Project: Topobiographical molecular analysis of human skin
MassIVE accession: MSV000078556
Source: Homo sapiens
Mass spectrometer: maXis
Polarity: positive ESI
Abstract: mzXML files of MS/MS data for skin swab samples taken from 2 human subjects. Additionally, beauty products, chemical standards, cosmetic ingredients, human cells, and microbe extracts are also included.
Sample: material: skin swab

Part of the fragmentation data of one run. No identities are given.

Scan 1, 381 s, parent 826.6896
* [101.1153,39]
* [117.0673,34]
* [125.0919,36]
* [142.1200,36]
* [149.0548,36]
* [152.1191,36]
* [165.1017,37]
* [171.1388,36]
* [211.0686,34]
* [241.0155,34]
* [245.1371,45]
* [246.1349,36]
* [255.2313,68]
* [258.1564,41]
* [267.1653,37]
* [292.2176,41]
* [311.3446,37]
* [324.3652,100]
* [342.9261,34]
* [380.2651,62]
* [387.2379,36]
* [444.4177,37]
* [483.3770,50]
* [529.2471,36]
* [590.3000,39]
* [751.4371,36]
* [760.4456,36]
* [823.5126,46]

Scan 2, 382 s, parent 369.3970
* [104.0613,11]
* [106.0953,10]
* [113.0305,11]
* [201.1645,8]
* [227.1295,16]
* [232.0748,10]
* [233.2211,11]
* [237.1206,13]
* [324.3239,100]
* [325.1192,10]
* [325.3288,31]
* [327.1909,8]
* [345.2092,15]
* [348.1852,15]
* [354.3052,11]
* [367.1342,7]

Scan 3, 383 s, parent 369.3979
* [105.0700,11]
* [107.9649,11]
* [111.1194,11]
* [125.0929,11]
* [129.0530,10]
* [133.0847,13]
* [137.0931,11]
* [149.0596,10]
* [165.0923,10]
* [227.1274,46]
* [293.2028,10]
* [294.2352,10]
* [323.9087,10]
* [324.3276,100]
* [325.3251,38]
* [326.3285,10]
* [327.0831,10]
* [327.1966,50]
* [327.3385,12]
* [328.2001,15]
* [329.2064,7]
* [331.0684,13]
* [335.6896,10]
* [345.2126,35]
* [346.2161,15]
* [367.1401,16]
* [367.2197,9]
* [367.3621,11]

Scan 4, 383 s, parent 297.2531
* [95.0863,12]
* [103.0740,6]
* [108.0889,6]
* [109.1010,14]
* [113.0601,6]
* [117.0845,6]
* [123.1172,6]
* [139.1117,10]
* [149.1304,6]
* [159.1428,7]
* [169.1579,39]
* [183.1378,100]
* [184.1390,15]
* [226.9575,6]
* [233.2291,9]
* [237.2217,10]
* [239.2312,22]
* [247.2438,7]
* [249.0666,6]
* [251.2354,50]
* [252.2390,24]
* [255.9474,6]
* [257.2484,70]
* [258.2538,11]
* [261.2289,11]
* [275.2578,17]
* [279.2365,8]
* [280.1226,7]

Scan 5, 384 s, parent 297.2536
* [89.0605,6]
* [97.1024,6]
* [109.1016,7]
* [123.1139,11]
* [135.1186,9]
* [141.1276,10]
* [149.1341,5]
* [153.1265,20]
* [155.1056,9]
* [161.0959,6]
* [165.1640,8]
* [167.1492,10]
* [169.1588,26]
* [173.1527,6]
* [177.1632,7]
* [183.1385,100]
* [233.2246,16]
* [239.2397,20]
* [243.2130,7]
* [251.2354,65]
* [252.2358,15]
* [257.2479,69]
* [258.2538,18]
* [259.2501,6]
* [275.2599,17]
* [276.2607,8]
* [279.2301,26]
* [280.2374,5]

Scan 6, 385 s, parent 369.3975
* [115.0880,28]
* [115.9642,21]
* [119.0872,23]
* [121.0654,24]
* [128.0116,17]
* [147.1169,17]
* [171.0192,18]
* [183.0996,17]
* [227.1265,92]
* [303.2971,19]
* [313.8510,24]
* [324.3290,100]
* [325.3292,20]
* [327.2018,21]
* [345.2052,47]
* [367.1400,14]
* [367.2466,26]
* [367.3607,14]

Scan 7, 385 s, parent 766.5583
* [109.1020,48]
* [135.0799,50]
* [136.0846,83]
* [171.1259,55]
* [177.1124,55]
* [209.9753,57]
* [211.1293,60]
* [243.1654,52]
* [248.2013,45]
* [291.2260,88]
* [293.2096,48]
* [325.1157,45]
* [325.1876,45]
* [345.2459,45]
* [365.1444,48]
* [397.2306,38]
* [425.2361,48]
* [445.1977,45]
* [475.0815,62]
* [521.3049,45]
* [572.3914,50]
* [603.9371,50]
* [638.2212,45]
* [741.3451,52]
* [749.5109,69]
* [750.5023,48]
* [751.5216,43]
* [764.5125,100]

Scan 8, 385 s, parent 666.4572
* [98.9814,3]
* [124.9987,10]
* [125.0952,3]
* [131.0709,4]
* [184.0732,100]
* [185.0733,4]
* [186.0763,4]
* [254.1375,4]
* [255.1369,4]
* [255.2309,4]
* [299.2525,3]
* [339.1516,7]
* [343.2759,4]
* [369.1825,4]
* [370.3447,4]
* [371.1661,9]
* [372.3369,3]
* [403.2372,4]
* [413.2866,4]
* [478.3239,4]
* [505.7882,4]
* [517.3312,4]
* [568.8530,3]
* [603.4045,4]
* [617.3789,4]
* [649.4514,3]
* [662.9775,4]
* [663.4310,4]

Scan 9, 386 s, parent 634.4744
* [91.0558,20]
* [105.0696,16]
* [121.0666,16]
* [126.0687,17]
* [129.0690,18]
* [158.2036,16]
* [175.0966,16]
* [197.1189,16]
* [219.1278,20]
* [222.1518,16]
* [244.1740,16]
* [255.1686,16]
* [265.1348,16]
* [282.1627,17]
* [320.2371,26]
* [334.0268,16]
* [335.2578,16]
* [337.1028,28]
* [339.1584,35]
* [366.9968,17]
* [455.2757,16]
* [462.1398,16]
* [519.3138,18]
* [573.3936,17]
* [583.3837,16]
* [599.3918,23]
* [617.4298,100]
* [618.4295,41]

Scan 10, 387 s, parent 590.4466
* [103.0496,28]
* [107.0865,14]
* [119.0862,16]
* [121.0653,14]
* [133.0852,22]
* [142.0820,15]
* [165.0897,14]
* [177.1129,32]
* [191.0723,14]
* [221.0093,15]
* [233.1541,14]
* [255.2288,14]
* [265.1314,16]
* [286.1473,14]
* [291.2319,34]
* [309.2151,18]
* [312.0428,15]
* [327.1943,15]
* [366.1287,14]
* [378.3224,15]
* [416.8198,16]
* [428.2545,19]
* [439.8606,15]
* [447.2545,24]
* [530.3845,22]
* [573.3992,100]
* [574.4029,22]
* [587.4145,14]

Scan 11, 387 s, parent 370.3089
* [91.0528,2]
* [103.0536,3]
* [115.0885,5]
* [121.0655,12]
* [127.1478,6]
* [128.0632,3]
* [128.1578,3]
* [131.0836,2]
* [133.0870,9]
* [139.0754,6]
* [147.0806,3]
* [165.0903,20]
* [201.1634,3]
* [209.1129,6]
* [226.1031,5]
* [227.1276,100]
* [228.1311,13]
* [261.2159,3]
* [270.2024,3]
* [324.3253,12]
* [325.3287,5]
* [327.1996,5]
* [331.2290,3]
* [337.3086,3]
* [343.3420,3]
* [345.2020,4]
* [357.2057,3]
* [368.4301,3]

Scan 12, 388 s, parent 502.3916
* [121.0644,19]
* [127.0730,8]
* [130.0758,8]
* [133.0862,8]
* [144.0916,8]
* [147.0782,8]
* [157.0852,8]
* [164.9841,9]
* [165.0903,17]
* [208.9824,8]
* [209.1146,13]
* [221.1429,8]
* [253.1414,13]
* [266.1716,8]
* [271.1498,14]
* [291.2307,19]
* [292.2501,8]
* [350.7905,10]
* [359.2049,42]
* [360.2021,14]
* [373.1890,8]
* [384.0907,8]
* [441.3152,11]
* [442.3354,12]
* [485.3459,100]
* [486.3506,38]
* [487.3548,14]
* [499.2809,8]
